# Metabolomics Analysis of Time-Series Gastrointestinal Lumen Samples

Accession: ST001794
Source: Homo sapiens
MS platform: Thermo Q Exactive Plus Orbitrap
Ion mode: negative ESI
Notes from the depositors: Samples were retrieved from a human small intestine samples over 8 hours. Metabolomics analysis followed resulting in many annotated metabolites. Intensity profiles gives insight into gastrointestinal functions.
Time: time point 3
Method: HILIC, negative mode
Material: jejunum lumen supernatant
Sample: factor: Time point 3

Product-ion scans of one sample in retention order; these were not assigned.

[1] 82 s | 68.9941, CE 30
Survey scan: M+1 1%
#peak_mz|Abundance
68.9941|100

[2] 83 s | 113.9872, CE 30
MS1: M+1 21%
#peak_mz|Abundance
68.9941|94
69.9975|100
76.6995|7

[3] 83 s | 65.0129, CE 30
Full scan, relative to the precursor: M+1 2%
#peak_mz|Abundance
51.2150|1
65.0129|100

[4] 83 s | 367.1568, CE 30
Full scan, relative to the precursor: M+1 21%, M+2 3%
#peak_mz|Abundance
96.9584|52
367.1567|100

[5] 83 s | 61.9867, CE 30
#peak_mz|Abundance
61.9867|100

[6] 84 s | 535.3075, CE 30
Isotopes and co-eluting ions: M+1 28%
#peak_mz|Abundance
78.0676|1
96.9584|7
133.8233|1
154.8714|1
199.0040|1
410.0620|7
535.3073|100

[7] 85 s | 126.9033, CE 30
#peak_mz|Abundance
62.7473|1
73.6994|1
126.9033|100

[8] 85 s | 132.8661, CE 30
#peak_mz|Abundance
64.3170|2
99.5245|2
120.4952|2
125.3299|2
127.0584|2
127.5802|2
132.8661|100

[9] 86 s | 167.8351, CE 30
#peak_mz|Abundance
132.8661|100
167.8351|22

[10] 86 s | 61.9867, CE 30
#peak_mz|Abundance
61.9867|100

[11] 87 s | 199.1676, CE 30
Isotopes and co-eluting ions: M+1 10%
#peak_mz|Abundance
117.9294|1
141.1752|1
149.0688|6
162.8374|8
164.8347|7
165.9892|2
183.9999|11
199.1676|100

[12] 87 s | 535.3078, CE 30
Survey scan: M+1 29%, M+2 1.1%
#peak_mz|Abundance
70.0430|1
96.9585|8
128.0865|1
133.8243|1
314.9620|1
389.0165|1
402.9085|1
410.0591|1
535.3076|100

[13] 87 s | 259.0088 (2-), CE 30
#peak_mz|Abundance
79.9557|100
80.9632|5
123.0069|23
124.0148|8
137.0226|9
151.0383|3
211.5185|18
212.0191|3
216.9796|25
219.0302|64
219.5316|7
230.9959|13
259.0083|68
358.1045|7
438.0622|10

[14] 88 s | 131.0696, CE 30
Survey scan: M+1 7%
#peak_mz|Abundance
56.8180|54
59.0124|100
103.3403|75

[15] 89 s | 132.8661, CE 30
#peak_mz|Abundance
55.0029|1
130.1050|1
132.8661|100

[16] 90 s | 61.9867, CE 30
#peak_mz|Abundance
61.9867|100

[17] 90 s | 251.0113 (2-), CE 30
#peak_mz|Abundance
79.9557|100
80.9635|4
137.0231|2
163.5424|3
171.0540|2
203.5209|23
204.0227|3
211.0326|64
211.5341|9
251.0112|55
341.1004|2
342.1086|12
407.0426|3
421.0574|5
422.0657|13

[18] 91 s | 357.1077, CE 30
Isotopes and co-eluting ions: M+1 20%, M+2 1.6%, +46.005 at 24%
#peak_mz|Abundance
146.0590|85
177.8111|7
181.1447|6
188.0715|11
215.0809|59
253.0954|11
256.0847|15
257.0922|100
269.1296|12
270.1009|25
271.1079|97
295.1076|24
297.0871|11
304.2122|11
313.1188|65
315.0953|7
341.1781|7
357.1068|45

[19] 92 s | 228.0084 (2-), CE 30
#peak_mz|Abundance
58.4901|8
79.9555|66
84.4795|9
156.0101|12
188.0301|100
197.9884|51
228.0085|75
269.0110|37
272.3738|9
305.5973|10
315.8569|9
322.9378|9

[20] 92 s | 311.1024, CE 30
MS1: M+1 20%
#peak_mz|Abundance
120.0437|4
131.0194|2
132.0444|4
178.0711|3
197.0767|16
215.8057|3
224.1059|4
249.1013|3
267.1126|100
267.1433|4
304.2168|4
311.1018|8

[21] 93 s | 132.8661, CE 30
#peak_mz|Abundance
66.3923|1
67.0961|2
74.7510|1
98.8282|2
116.4458|2
132.8662|100

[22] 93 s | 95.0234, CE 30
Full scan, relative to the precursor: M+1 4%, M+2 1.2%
#peak_mz|Abundance
67.0285|51
95.0234|100

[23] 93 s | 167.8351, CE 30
#peak_mz|Abundance
132.8661|100
167.8347|21

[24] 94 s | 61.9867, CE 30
#peak_mz|Abundance
61.9867|100

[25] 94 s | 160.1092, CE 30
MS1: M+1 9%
#peak_mz|Abundance
116.9268|100
141.9274|16
142.9231|15
153.8370|4

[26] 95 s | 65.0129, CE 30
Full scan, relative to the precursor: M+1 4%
#peak_mz|Abundance
64.0050|2
65.0129|100

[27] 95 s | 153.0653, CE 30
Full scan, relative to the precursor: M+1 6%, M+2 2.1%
#peak_mz|Abundance
78.0448|15
80.9636|29
113.1425|17
133.0077|100

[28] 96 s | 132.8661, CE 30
#peak_mz|Abundance
56.5345|2
120.3103|2
132.8661|100

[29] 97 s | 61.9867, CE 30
#peak_mz|Abundance
61.9867|100

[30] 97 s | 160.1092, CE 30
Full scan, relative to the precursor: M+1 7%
#peak_mz|Abundance
116.9268|100
141.9268|6
142.9234|20

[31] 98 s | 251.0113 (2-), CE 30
#peak_mz|Abundance
54.1591|4
60.8814|3
72.1943|3
79.9557|100
98.8854|3
101.5663|3
104.9544|3
124.4539|4
177.1828|4
203.5217|21
211.0326|58
237.1064|3
251.0113|60
342.1098|5
421.0598|5
422.0652|14

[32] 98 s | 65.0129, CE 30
#peak_mz|Abundance
55.9967|1
56.2519|1
61.2962|1
65.0129|100

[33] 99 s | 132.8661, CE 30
#peak_mz|Abundance
53.9785|1
92.1072|2
110.1070|2
118.0473|2
132.8661|100

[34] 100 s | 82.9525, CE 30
#peak_mz|Abundance
66.9576|8
82.9524|100

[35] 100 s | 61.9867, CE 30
#peak_mz|Abundance
61.9867|100

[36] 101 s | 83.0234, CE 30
#peak_mz|Abundance
65.9537|3
66.9576|26
83.0234|100

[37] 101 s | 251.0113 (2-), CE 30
#peak_mz|Abundance
79.9557|100
80.9634|4
137.0227|3
151.0387|2
163.5424|3
203.5209|22
204.0229|3
211.0326|71
211.5342|11
251.0112|63
327.0863|2
342.1087|12
393.0626|2
407.0419|3
421.0583|7
422.0657|13

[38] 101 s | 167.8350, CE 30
#peak_mz|Abundance
132.8661|100
167.8351|21

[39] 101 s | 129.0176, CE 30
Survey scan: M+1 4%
#peak_mz|Abundance
51.1624|15
51.3908|15
85.0278|100
88.0938|18

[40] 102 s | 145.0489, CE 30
#peak_mz|Abundance
57.0330|15
95.9654|14
100.9319|20
115.9191|100
145.0485|18

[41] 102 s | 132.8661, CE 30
#peak_mz|Abundance
69.5136|2
72.2115|2
77.0361|2
77.6959|2
119.9332|2
132.8661|100

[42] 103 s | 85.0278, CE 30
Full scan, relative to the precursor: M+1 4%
#peak_mz|Abundance
68.9545|100
85.0275|92

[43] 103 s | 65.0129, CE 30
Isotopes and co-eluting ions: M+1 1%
#peak_mz|Abundance
53.4368|1
62.9284|1
65.0129|100

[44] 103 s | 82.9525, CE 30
#peak_mz|Abundance
66.9576|8
82.9525|100

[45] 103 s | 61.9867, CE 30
#peak_mz|Abundance
61.9867|100

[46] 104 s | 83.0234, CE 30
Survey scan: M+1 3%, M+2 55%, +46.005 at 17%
#peak_mz|Abundance
52.9197|2
56.0692|2
66.9577|15
83.0234|100

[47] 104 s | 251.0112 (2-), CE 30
#peak_mz|Abundance
79.9557|100
80.9635|4
96.9585|2
137.0229|2
163.5424|2
171.0544|2
203.5208|22
204.0229|2
211.0326|75
211.5343|12
251.0112|74
342.1089|12
393.0650|2
407.0417|3
421.0582|6
422.0657|15

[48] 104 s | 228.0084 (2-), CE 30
#peak_mz|Abundance
57.5928|3
67.1652|2
70.9883|2
79.9557|70
111.4393|3
131.0484|4
148.0508|3
156.0110|3
188.0297|100
188.5321|6
189.0543|4
228.0084|63
269.0109|32
376.0590|6

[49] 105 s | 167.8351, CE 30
#peak_mz|Abundance
132.8661|100
167.8350|21

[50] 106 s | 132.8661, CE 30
#peak_mz|Abundance
64.1250|2
68.7549|2
94.2927|2
111.0349|2
132.8661|100

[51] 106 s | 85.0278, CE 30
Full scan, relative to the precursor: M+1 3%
#peak_mz|Abundance
68.9547|32
85.0278|100

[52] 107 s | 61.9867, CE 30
#peak_mz|Abundance
61.9867|100

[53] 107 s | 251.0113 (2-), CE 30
#peak_mz|Abundance
79.9557|100
198.3540|5
203.5209|18
211.0328|70
211.5346|10
251.0114|62
304.2068|2
342.1110|12
421.0591|3
422.0644|14
423.0749|2

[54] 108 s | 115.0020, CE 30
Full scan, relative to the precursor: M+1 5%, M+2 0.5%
#peak_mz|Abundance
60.0360|7
71.0122|100
81.7706|9
112.3060|8

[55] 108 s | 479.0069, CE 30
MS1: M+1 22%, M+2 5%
#peak_mz|Abundance
319.0933|34
399.0501|100
479.0057|35

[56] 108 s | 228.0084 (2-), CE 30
#peak_mz|Abundance
79.9557|73
131.0490|6
148.0395|11
148.0509|3
185.9983|5
188.0298|100
188.5313|11
189.0536|9
228.0097|75
269.0117|37
376.0595|12

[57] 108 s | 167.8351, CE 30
#peak_mz|Abundance
132.8661|100
167.8350|19

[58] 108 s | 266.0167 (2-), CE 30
#peak_mz|Abundance
54.6455|6
55.3267|7
76.8858|6
79.9557|100
123.0071|28
156.2933|6
168.0636|6
176.9767|7
214.4910|6
218.5267|39
226.0382|51
230.9955|44
266.0159|70
272.3401|7

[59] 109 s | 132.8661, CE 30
#peak_mz|Abundance
66.9894|2
126.0299|2
127.0911|2
128.1603|2
132.8661|100

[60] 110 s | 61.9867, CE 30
#peak_mz|Abundance
61.9867|100

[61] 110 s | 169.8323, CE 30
#peak_mz|Abundance
132.8663|29
134.8637|100
169.8323|29

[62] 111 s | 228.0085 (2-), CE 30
#peak_mz|Abundance
55.4170|2
79.9557|70
88.1062|3
107.0485|2
129.9352|2
131.0490|4
140.9997|2
148.0511|2
158.1431|2
185.9981|4
188.0298|100
188.5314|13
189.0546|5
203.5852|3
221.8262|3
228.0087|65
269.0107|32
376.0604|10
403.9842|2
438.7548|3

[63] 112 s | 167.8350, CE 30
#peak_mz|Abundance
132.8660|100
167.8348|23
